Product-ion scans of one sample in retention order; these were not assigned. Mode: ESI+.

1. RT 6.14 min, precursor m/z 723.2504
(365.134, 22),(366.138, 12),(367.142, 4),(381.110, 100),(382.112, 21),(383.112, 12),(720.335, 4),(721.325, 7)

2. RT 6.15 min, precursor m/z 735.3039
(112.085, 6),(151.102, 6),(167.114, 6),(204.007, 6),(225.148, 12),(241.147, 8),(243.161, 13),(261.169, 10),
(262.173, 7),(269.176, 12),(279.175, 5),(282.163, 9),(287.186, 19),(297.239, 10),(313.202, 13),(331.215, 9),
(332.216, 6),(365.134, 100),(366.135, 13),(372.267, 8),(378.199, 5),(393.160, 10),(402.710, 5),(411.163, 7),
(450.265, 7),(544.332, 6),(693.372, 6),(735.305, 44)

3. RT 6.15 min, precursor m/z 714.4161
(102.054, 5),(105.032, 9),(129.054, 5),(130.047, 37),(139.106, 5),(148.060, 18),(163.076, 24),(164.078, 9),
(177.085, 8),(191.038, 7),(195.140, 5),(212.151, 6),(236.002, 5),(257.158, 5),(307.195, 5),(308.213, 5),
(324.322, 7),(355.334, 6),(365.136, 13),(372.272, 100),(373.277, 18),(374.272, 9),(399.177, 7),(413.219, 6),
(432.850, 5),(462.281, 6),(675.459, 6),(711.344, 6)

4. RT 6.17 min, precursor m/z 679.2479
(337.102, 50),(338.107, 12),(365.133, 100),(366.139, 22),(367.138, 5),(677.456, 4)

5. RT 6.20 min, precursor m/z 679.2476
(319.190, 6),(337.103, 49),(338.105, 13),(365.134, 100),(366.139, 23)

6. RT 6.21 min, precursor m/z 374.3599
(91.054, 5),(95.084, 5),(135.120, 10),(143.087, 5),(148.060, 8),(149.053, 5),(163.075, 5),(177.090, 5),
(178.097, 6),(179.101, 5),(184.000, 5),(187.022, 5),(227.051, 7),(245.067, 5),(250.063, 5),(255.233, 5),
(275.257, 10),(297.239, 29),(297.268, 6),(320.330, 6),(321.312, 7),(338.340, 27),(339.258, 6),(355.206, 5),
(356.222, 6),(356.350, 15),(358.327, 6),(374.360, 100)

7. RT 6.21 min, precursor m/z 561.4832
(98.061, 8),(105.028, 8),(109.099, 8),(121.102, 9),(126.099, 9),(145.101, 17),(149.129, 12),(157.099, 9),
(187.044, 9),(191.098, 9),(222.147, 9),(229.138, 9),(245.114, 13),(246.151, 10),(248.168, 8),(261.107, 13),
(335.184, 8),(347.651, 8),(364.332, 8),(481.163, 8),(543.312, 8),(543.475, 16),(546.374, 8),(551.307, 9),
(555.338, 9),(559.220, 8),(559.334, 11),(561.485, 100)

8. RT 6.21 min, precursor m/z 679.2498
(337.102, 39),(338.108, 13),(365.135, 100),(366.136, 23),(367.139, 5)

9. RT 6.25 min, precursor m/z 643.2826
(91.054, 5),(148.123, 5),(157.101, 5),(163.111, 6),(171.114, 5),(180.097, 5),(189.102, 6),(191.112, 5),
(211.147, 6),(224.137, 5),(251.231, 5),(282.287, 5),(296.330, 5),(300.199, 5),(302.142, 10),(344.353, 6),
(365.135, 100),(365.236, 5),(366.138, 33),(409.216, 5),(435.325, 5),(437.182, 8),(438.307, 5),(443.201, 7),
(525.334, 6),(606.861, 5),(626.421, 11),(627.417, 6)

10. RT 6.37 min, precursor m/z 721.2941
(101.060, 9),(118.073, 10),(157.129, 9),(175.092, 9),(177.090, 17),(178.096, 9),(179.101, 9),(209.110, 9),
(212.194, 9),(255.155, 10),(265.145, 9),(267.234, 11),(273.159, 9),(358.217, 9),(365.134, 93),(366.136, 24),
(374.150, 9),(377.201, 9),(379.150, 100),(380.154, 24),(401.213, 21),(481.288, 11),(485.266, 9),(557.251, 9),
(577.292, 14),(705.476, 11),(719.293, 13),(719.427, 18)

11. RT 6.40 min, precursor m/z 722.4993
(101.056, 7),(107.061, 8),(107.084, 7),(119.084, 7),(123.116, 8),(133.069, 9),(167.106, 8),(177.090, 10),
(207.137, 7),(222.150, 8),(247.204, 7),(289.247, 8),(320.750, 10),(335.253, 10),(337.101, 10),(365.133, 38),
(366.132, 13),(378.193, 7),(379.151, 70),(401.222, 10),(440.219, 8),(463.260, 8),(553.335, 7),(563.349, 8),
(577.303, 9),(707.412, 8),(719.811, 12),(722.505, 100)

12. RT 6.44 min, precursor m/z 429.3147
(97.107, 7),(113.127, 7),(133.084, 10),(140.078, 8),(142.086, 9),(151.104, 7),(155.112, 11),(160.081, 7),
(168.092, 7),(177.084, 7),(177.118, 10),(178.115, 7),(211.140, 8),(212.125, 9),(285.164, 7),(288.210, 10),
(296.094, 8),(310.118, 7),(324.322, 29),(334.329, 7),(409.341, 8),(410.294, 8),(411.312, 9),(413.235, 7),
(414.317, 11),(415.247, 7),(420.285, 7),(429.316, 100)

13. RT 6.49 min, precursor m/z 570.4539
(133.084, 10),(145.019, 7),(177.110, 10),(188.103, 10),(189.042, 12),(207.050, 13),(215.051, 7),(221.137, 11),
(243.155, 11),(251.078, 12),(261.173, 7),(269.173, 7),(271.261, 12),(287.193, 7),(309.190, 7),(371.225, 25),
(372.232, 10),(489.315, 7),(494.826, 6),(538.343, 7),(551.414, 25),(553.427, 48),(554.432, 23),(567.354, 8),
(568.327, 7),(568.435, 12),(568.865, 12),(570.457, 100)

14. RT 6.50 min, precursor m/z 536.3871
(105.034, 8),(133.084, 15),(135.118, 8),(243.151, 8),(260.950, 8),(261.136, 7),(377.217, 7),(396.391, 7),
(436.773, 11),(446.797, 7),(455.700, 7),(499.965, 9),(501.794, 7),(509.326, 7),(517.311, 7),(518.348, 7),
(519.363, 7),(525.356, 8),(527.880, 35),(528.377, 17),(528.882, 16),(530.349, 16),(530.860, 7),(531.714, 10),
(533.346, 13),(534.333, 19),(534.435, 10),(536.390, 100)

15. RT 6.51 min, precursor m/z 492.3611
(133.084, 12),(177.105, 8),(199.123, 13),(221.137, 12),(239.162, 8),(243.157, 8),(271.267, 9),(281.119, 8),
(317.301, 20),(318.304, 8),(343.272, 8),(384.231, 13),(392.749, 11),(395.225, 11),(469.292, 8),(476.323, 10),
(483.850, 97),(484.350, 76),(484.846, 21),(485.008, 10),(486.326, 53),(486.825, 25),(487.332, 12),(489.248, 11),
(489.374, 8),(490.311, 34),(490.812, 11),(492.362, 100)

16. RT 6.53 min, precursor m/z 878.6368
(105.069, 2),(131.065, 2),(133.085, 5),(143.080, 2),(143.109, 2),(155.104, 2),(177.114, 3),(193.154, 2),
(221.125, 2),(269.103, 2),(311.138, 2),(353.220, 3),(365.134, 2),(404.224, 2),(423.193, 2),(435.286, 2),
(450.275, 2),(464.142, 2),(477.776, 3),(527.259, 2),(533.265, 2),(632.832, 2),(751.931, 2),(799.767, 2),
(811.329, 2),(861.611, 9),(862.625, 4),(878.642, 100)

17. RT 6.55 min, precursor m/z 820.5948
(130.050, 5),(133.086, 7),(154.086, 5),(165.090, 5),(169.948, 5),(177.112, 8),(201.166, 5),(219.123, 5),
(233.231, 5),(248.149, 5),(286.077, 6),(313.186, 6),(315.281, 6),(365.122, 5),(374.927, 6),(397.245, 6),
(407.280, 5),(417.181, 7),(448.387, 5),(476.026, 6),(591.388, 6),(597.334, 6),(803.567, 9),(804.580, 8),
(817.398, 12),(817.587, 8),(818.575, 9),(820.600, 100)

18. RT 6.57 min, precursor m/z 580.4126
(133.085, 12),(149.060, 4),(177.112, 10),(213.166, 3),(247.173, 3),(289.155, 3),(361.126, 5),(367.338, 4),
(368.344, 3),(375.191, 4),(377.214, 6),(459.202, 4),(537.410, 3),(550.784, 3),(563.394, 5),(571.401, 3),
(571.904, 16),(572.403, 10),(572.920, 5),(573.409, 5),(574.886, 4),(577.419, 6),(577.482, 3),(578.342, 4),
(578.403, 4),(578.434, 5),(580.417, 100)

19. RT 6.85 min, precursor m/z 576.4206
(93.068, 2),(97.028, 4),(116.025, 2),(121.097, 3),(134.107, 3),(159.114, 5),(217.193, 3),(227.182, 3),
(261.111, 3),(275.174, 3),(337.101, 8),(338.138, 3),(353.305, 3),(365.133, 7),(395.367, 10),(396.365, 5),
(397.371, 3),(398.376, 3),(413.375, 47),(414.380, 14),(415.386, 5),(426.364, 4),(503.377, 4),(539.402, 3),
(557.417, 5),(558.424, 3),(574.305, 4),(576.413, 100)

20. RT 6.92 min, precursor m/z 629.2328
(105.033, 5),(132.096, 2),(133.085, 3),(139.108, 2),(141.108, 3),(145.063, 3),(149.053, 4),(161.096, 3),
(163.072, 7),(165.078, 4),(187.112, 2),(195.082, 2),(207.128, 2),(261.105, 6),(297.225, 2),(337.107, 2),
(338.109, 2),(365.141, 4),(388.271, 3),(395.363, 2),(428.349, 3),(439.362, 3),(445.367, 6),(447.322, 3),
(464.372, 3),(521.340, 3),(595.337, 3),(629.235, 100)

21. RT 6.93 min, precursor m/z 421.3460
(95.084, 10),(105.030, 9),(119.086, 8),(133.084, 47),(151.096, 7),(152.098, 9),(165.988, 10),(171.135, 8),
(177.079, 11),(183.211, 14),(195.118, 19),(201.109, 9),(205.104, 8),(213.126, 7),(227.237, 7),(239.103, 9),
(239.148, 100),(264.236, 8),(313.196, 9),(372.138, 9),(377.324, 7),(382.355, 8),(383.289, 7),(401.216, 16),
(402.228, 9),(403.233, 8),(415.186, 8),(419.190, 6)

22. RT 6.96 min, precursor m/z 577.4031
(110.058, 4),(110.102, 5),(119.090, 4),(136.081, 4),(147.119, 5),(168.835, 5),(172.117, 5),(175.148, 4),
(177.140, 5),(195.129, 5),(211.147, 4),(265.135, 5),(267.153, 6),(285.178, 4),(322.126, 4),(337.103, 15),
(365.133, 22),(395.362, 5),(397.346, 100),(398.350, 33),(399.348, 10),(415.357, 18),(416.363, 5),(417.357, 7),
(517.322, 4),(543.367, 5),(566.843, 4),(575.412, 95)

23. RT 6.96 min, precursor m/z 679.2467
(221.133, 6),(337.103, 53),(338.102, 10),(365.134, 100),(365.240, 4),(366.135, 24),(635.385, 5),(661.434, 5),
(677.363, 4),(677.469, 7)

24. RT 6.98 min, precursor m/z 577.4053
(92.057, 5),(133.099, 4),(135.116, 6),(149.135, 5),(173.131, 6),(199.143, 6),(231.165, 5),(267.161, 5),
(285.169, 12),(289.142, 5),(303.184, 11),(337.099, 11),(338.099, 8),(339.098, 11),(365.144, 7),(366.144, 14),
(397.346, 100),(398.350, 29),(399.349, 6),(415.354, 18),(416.352, 6),(495.371, 16),(513.375, 11),(541.325, 6),
(570.276, 6),(575.347, 7),(575.413, 75),(577.409, 11)

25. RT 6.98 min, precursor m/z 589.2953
(107.007, 6),(113.974, 7),(133.090, 8),(137.987, 7),(191.112, 6),(193.171, 7),(195.060, 8),(221.147, 6),
(243.118, 6),(248.105, 6),(251.116, 7),(261.104, 6),(276.164, 6),(285.127, 6),(285.164, 7),(337.095, 8),
(370.708, 6),(371.300, 7),(380.810, 7),(421.290, 6),(469.348, 10),(510.390, 6),(521.214, 11),(522.217, 6),
(569.384, 8),(587.332, 7),(587.370, 8),(589.297, 100)

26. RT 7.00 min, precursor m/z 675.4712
(177.104, 4),(243.098, 4),(333.207, 5),(337.103, 32),(338.107, 7),(343.153, 5),(365.134, 100),(366.135, 13),
(451.316, 4),(575.403, 9),(576.424, 6),(657.451, 5),(672.533, 4),(675.474, 21)

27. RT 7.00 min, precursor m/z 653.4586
(89.058, 4),(117.088, 6),(133.085, 15),(155.102, 5),(160.086, 5),(168.105, 4),(298.274, 6),(309.183, 5),
(333.192, 4),(337.103, 100),(338.108, 19),(339.109, 10),(341.250, 5),(363.998, 4),(371.229, 7),(397.239, 5),
(417.177, 5),(421.236, 5),(483.357, 5),(495.277, 5),(570.450, 5),(575.409, 9),(645.449, 5),(647.470, 5),
(647.942, 7),(650.455, 6),(651.419, 5),(653.466, 72)

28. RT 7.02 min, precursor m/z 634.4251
(133.085, 17),(169.115, 8),(177.110, 19),(221.133, 11),(255.211, 8),(262.109, 12),(263.116, 11),(331.246, 7),
(337.105, 23),(338.107, 8),(377.210, 10),(386.167, 7),(410.124, 10),(421.229, 8),(457.304, 8),(468.840, 9),
(509.206, 9),(543.437, 7),(553.425, 8),(601.393, 9),(622.921, 8),(625.405, 10),(631.242, 44),(631.447, 95),
(631.947, 100),(632.248, 10),(632.448, 50),(634.425, 86)

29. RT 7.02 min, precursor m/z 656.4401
(162.142, 11),(166.085, 11),(201.109, 14),(261.223, 13),(287.168, 11),(313.161, 15),(337.104, 12),(357.195, 11),
(365.136, 34),(366.141, 17),(372.253, 16),(392.211, 11),(395.482, 11),(401.218, 13),(469.270, 11),(470.361, 13),
(471.308, 11),(483.358, 12),(506.450, 11),(575.413, 100),(576.419, 23),(602.574, 11),(613.403, 13),(635.470, 11),
(653.461, 63),(653.965, 42),(654.464, 49),(656.448, 46)

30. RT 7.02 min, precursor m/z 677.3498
(119.086, 7),(142.938, 6),(168.103, 5),(177.000, 4),(188.100, 4),(195.098, 6),(197.139, 4),(202.111, 4),
(253.153, 4),(328.747, 5),(337.102, 50),(338.107, 21),(365.134, 100),(366.140, 24),(367.137, 6),(453.320, 4),
(557.398, 10),(558.408, 4),(631.391, 8),(641.441, 5),(673.507, 5),(675.406, 6),(675.457, 6),(675.814, 5),
(677.349, 43)

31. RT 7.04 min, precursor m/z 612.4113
(133.085, 14),(145.099, 12),(147.115, 7),(155.100, 6),(177.091, 12),(178.095, 6),(211.150, 6),(227.175, 6),
(273.165, 17),(333.192, 8),(377.190, 11),(395.367, 54),(396.373, 26),(397.385, 6),(401.214, 12),(421.223, 6),
(473.271, 7),(531.394, 9),(595.310, 12),(596.289, 6),(600.919, 23),(601.419, 11),(603.405, 8),(603.908, 7),
(609.436, 95),(609.933, 53),(610.443, 37),(612.414, 100)

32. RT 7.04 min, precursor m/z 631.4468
(261.107, 23),(287.086, 5),(409.124, 23),(410.133, 4),(507.199, 11),(508.206, 5),(629.233, 100),(631.447, 8)

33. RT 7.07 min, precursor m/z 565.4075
(123.072, 2),(124.078, 2),(133.084, 10),(155.097, 2),(177.107, 5),(252.158, 2),(283.178, 3),(283.779, 2),
(289.160, 3),(305.754, 2),(317.710, 2),(329.302, 2),(333.187, 3),(337.105, 3),(365.140, 4),(373.320, 2),
(374.262, 2),(384.738, 2),(489.476, 2),(507.605, 2),(556.896, 23),(557.398, 13),(557.904, 6),(559.379, 11),
(559.878, 2),(563.353, 4),(565.409, 100)

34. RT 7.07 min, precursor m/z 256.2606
(93.067, 3),(95.047, 3),(102.087, 3),(105.028, 3),(117.086, 3),(130.117, 3),(151.151, 3),(163.075, 12),
(166.013, 3),(175.082, 3),(200.048, 3),(200.999, 3),(220.151, 3),(221.114, 3),(236.935, 3),(237.140, 3),
(256.263, 100)

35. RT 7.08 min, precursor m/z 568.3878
(133.085, 27),(178.117, 9),(197.223, 7),(221.138, 6),(232.133, 7),(261.217, 6),(282.170, 7),(289.156, 10),
(317.706, 6),(333.183, 11),(365.141, 11),(458.788, 8),(459.283, 8),(459.788, 6),(488.320, 7),(534.887, 7),
(556.895, 25),(557.400, 15),(557.898, 17),(559.371, 18),(559.880, 20),(565.411, 90),(565.912, 100),(566.413, 43),
(568.385, 100)

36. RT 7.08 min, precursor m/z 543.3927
(102.065, 3),(133.082, 8),(160.118, 3),(177.112, 4),(209.113, 4),(243.154, 3),(283.169, 4),(285.279, 6),
(329.301, 3),(333.188, 7),(353.728, 4),(385.256, 3),(424.937, 3),(428.260, 4),(428.757, 5),(436.773, 7),
(465.261, 3),(490.858, 4),(534.882, 43),(535.387, 30),(535.894, 12),(537.357, 11),(537.866, 6),(538.360, 4),
(541.302, 3),(541.854, 4),(543.395, 100)

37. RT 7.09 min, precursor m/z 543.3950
(102.066, 3),(133.084, 6),(175.094, 3),(177.110, 5),(289.161, 3),(329.299, 3),(333.187, 4),(439.256, 3),
(507.923, 3),(523.326, 4),(525.372, 3),(526.375, 4),(526.871, 4),(534.886, 33),(535.384, 27),(535.887, 12),
(536.384, 5),(537.360, 19),(537.861, 10),(538.360, 6),(539.292, 3),(543.396, 100)

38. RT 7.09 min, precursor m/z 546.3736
(133.084, 8),(177.112, 10),(210.113, 6),(221.139, 9),(292.747, 6),(295.692, 7),(318.195, 6),(329.303, 8),
(333.186, 7),(337.100, 8),(377.214, 9),(385.253, 9),(428.265, 8),(439.250, 12),(450.275, 8),(527.372, 7),
(532.508, 6),(534.881, 69),(535.385, 63),(535.887, 15),(536.381, 10),(537.361, 49),(537.868, 24),(538.359, 10),
(543.397, 100),(543.899, 90),(544.396, 43),(546.377, 94)

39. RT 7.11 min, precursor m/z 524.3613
(105.032, 5),(123.041, 4),(133.085, 12),(166.087, 4),(177.089, 10),(177.111, 9),(210.115, 4),(285.276, 6),
(298.167, 7),(327.758, 4),(352.250, 4),(364.208, 5),(377.217, 8),(414.760, 10),(417.242, 5),(512.869, 39),
(513.372, 34),(513.873, 18),(514.377, 10),(515.345, 58),(515.848, 15),(516.355, 16),(521.216, 57),(521.385, 74),
(521.884, 100),(522.215, 45),(522.388, 47),(524.363, 90)

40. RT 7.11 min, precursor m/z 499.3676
(105.032, 7),(123.041, 6),(133.085, 12),(177.089, 58),(178.090, 6),(179.098, 5),(283.732, 7),(285.275, 7),
(333.187, 6),(377.197, 9),(384.230, 11),(393.247, 6),(393.811, 5),(395.227, 6),(395.728, 5),(421.188, 7),
(479.250, 5),(482.344, 5),(482.859, 5),(490.857, 85),(491.357, 53),(491.857, 19),(492.364, 8),(493.334, 34),
(493.834, 12),(494.346, 6),(497.345, 5),(499.369, 100)

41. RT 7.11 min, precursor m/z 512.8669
(105.030, 18),(123.042, 18),(133.083, 21),(164.985, 7),(177.089, 100),(221.142, 9),(264.191, 7),(265.168, 7),
(306.248, 7),(327.112, 7),(329.304, 8),(370.724, 7),(377.193, 18),(393.803, 10),(406.241, 9),(406.756, 9),
(415.274, 9),(427.203, 8),(469.848, 7),(499.232, 12),(501.353, 7),(504.352, 10),(504.858, 11),(510.368, 8),
(511.279, 9),(511.323, 7),(511.359, 11),(512.868, 59)

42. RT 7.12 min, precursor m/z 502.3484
(133.086, 20),(177.090, 19),(177.110, 22),(277.094, 7),(285.274, 8),(309.187, 9),(333.189, 11),(384.232, 10),
(392.748, 7),(393.240, 14),(395.225, 13),(395.734, 7),(406.248, 10),(414.287, 8),(421.190, 9),(457.312, 8),
(490.859, 59),(491.360, 61),(491.860, 24),(492.358, 8),(493.330, 69),(493.837, 31),(494.340, 16),(494.832, 9),
(499.371, 83),(499.872, 64),(500.371, 24),(502.349, 100)

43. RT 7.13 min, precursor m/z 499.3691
(102.066, 4),(105.033, 6),(133.084, 11),(177.090, 36),(178.094, 3),(210.116, 4),(261.106, 5),(285.280, 5),
(317.702, 5),(329.305, 5),(349.770, 4),(377.198, 7),(378.198, 3),(384.231, 5),(392.746, 9),(393.250, 4),
(395.225, 6),(468.842, 3),(482.347, 4),(490.857, 68),(491.359, 34),(491.861, 24),(492.365, 4),(492.866, 3),
(493.335, 29),(493.835, 19),(494.336, 4),(499.370, 100)

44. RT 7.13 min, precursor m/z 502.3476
(105.031, 12),(131.066, 9),(133.085, 17),(144.074, 10),(177.089, 18),(221.140, 9),(232.132, 10),(243.152, 9),
(265.162, 8),(287.173, 9),(295.687, 10),(298.178, 9),(333.186, 19),(377.215, 8),(392.748, 12),(417.337, 10),
(482.380, 9),(490.857, 61),(491.360, 66),(491.858, 22),(492.352, 13),(493.333, 61),(493.834, 46),(494.335, 15),
(499.369, 98),(499.872, 49),(500.374, 26),(502.350, 100)

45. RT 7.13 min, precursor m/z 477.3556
(133.086, 13),(177.111, 5),(254.142, 5),(265.164, 9),(276.154, 5),(285.280, 4),(295.690, 5),(297.240, 6),
(317.702, 4),(327.757, 5),(333.180, 4),(362.219, 11),(370.734, 13),(371.238, 5),(373.214, 5),(377.219, 4),
(378.230, 4),(460.331, 12),(460.833, 5),(468.842, 100),(469.345, 54),(469.846, 14),(471.319, 44),(471.823, 26),
(477.354, 76)

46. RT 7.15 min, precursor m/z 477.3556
(102.067, 10),(131.070, 8),(133.084, 14),(177.114, 7),(217.149, 4),(235.063, 4),(285.272, 4),(286.279, 4),
(327.765, 5),(329.303, 6),(333.180, 8),(347.174, 5),(351.202, 4),(362.220, 11),(370.731, 12),(373.210, 17),
(438.220, 4),(460.334, 8),(460.835, 6),(464.254, 5),(468.843, 100),(469.345, 72),(469.849, 30),(471.323, 41),
(471.823, 30),(472.331, 11),(477.356, 64)

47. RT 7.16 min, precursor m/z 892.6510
(107.083, 1),(115.074, 1),(135.088, 1),(137.090, 1),(161.114, 1),(177.110, 2),(178.160, 1),(241.260, 1),
(244.051, 1),(249.167, 1),(264.121, 1),(265.165, 1),(287.188, 1),(338.373, 1),(354.220, 1),(397.247, 2),
(446.751, 1),(611.490, 1),(626.312, 1),(655.514, 2),(740.597, 1),(832.613, 1),(874.454, 1),(875.628, 5),
(876.630, 3),(877.637, 3),(889.501, 2),(892.656, 100)

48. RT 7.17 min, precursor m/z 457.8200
(133.084, 7),(166.090, 7),(175.011, 6),(177.109, 9),(221.137, 8),(232.120, 10),(243.151, 7),(277.100, 9),
(325.291, 10),(340.207, 11),(349.774, 5),(351.201, 13),(351.700, 6),(352.206, 6),(415.249, 8),(437.235, 10),
(438.314, 11),(438.818, 6),(439.355, 8),(446.830, 61),(447.332, 37),(447.834, 18),(449.309, 100),(449.812, 42),
(450.304, 11),(455.344, 35),(455.842, 18),(457.822, 79)

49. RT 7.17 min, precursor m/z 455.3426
(127.150, 6),(133.083, 22),(141.109, 6),(175.014, 13),(177.111, 13),(199.120, 6),(242.265, 6),(286.710, 6),
(325.288, 7),(340.206, 18),(340.717, 7),(348.719, 9),(349.220, 6),(351.200, 22),(351.695, 9),(394.293, 6),
(395.221, 6),(418.352, 9),(426.327, 6),(438.317, 9),(446.830, 100),(447.331, 56),(447.831, 35),(448.329, 8),
(449.306, 81),(449.807, 27),(450.807, 8),(455.342, 69)

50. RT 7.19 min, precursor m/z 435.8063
(133.084, 13),(155.176, 15),(177.107, 11),(188.110, 13),(195.137, 13),(211.119, 12),(230.153, 13),(232.134, 11),
(265.160, 16),(276.154, 11),(308.150, 13),(318.193, 18),(329.184, 47),(329.689, 11),(352.167, 18),(379.333, 13),
(416.248, 11),(416.308, 17),(417.340, 19),(424.812, 57),(425.319, 76),(425.832, 20),(427.297, 100),(427.798, 39),
(428.296, 16),(428.796, 15),(433.823, 22),(435.808, 56)

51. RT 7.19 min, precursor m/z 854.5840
(145.097, 3),(160.045, 3),(177.087, 5),(202.032, 3),(263.235, 3),(265.017, 3),(265.106, 3),(277.169, 3),
(280.229, 3),(285.133, 3),(300.055, 3),(374.179, 3),(448.240, 3),(473.210, 3),(516.300, 3),(556.383, 3),
(578.282, 3),(578.323, 3),(643.696, 3),(667.340, 3),(718.819, 3),(833.613, 3),(850.631, 16),(851.509, 3),
(851.628, 3),(851.648, 11),(852.634, 5),(854.589, 100)

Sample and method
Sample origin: Homo sapiens
Mass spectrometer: maXis
Material: skin swab
Data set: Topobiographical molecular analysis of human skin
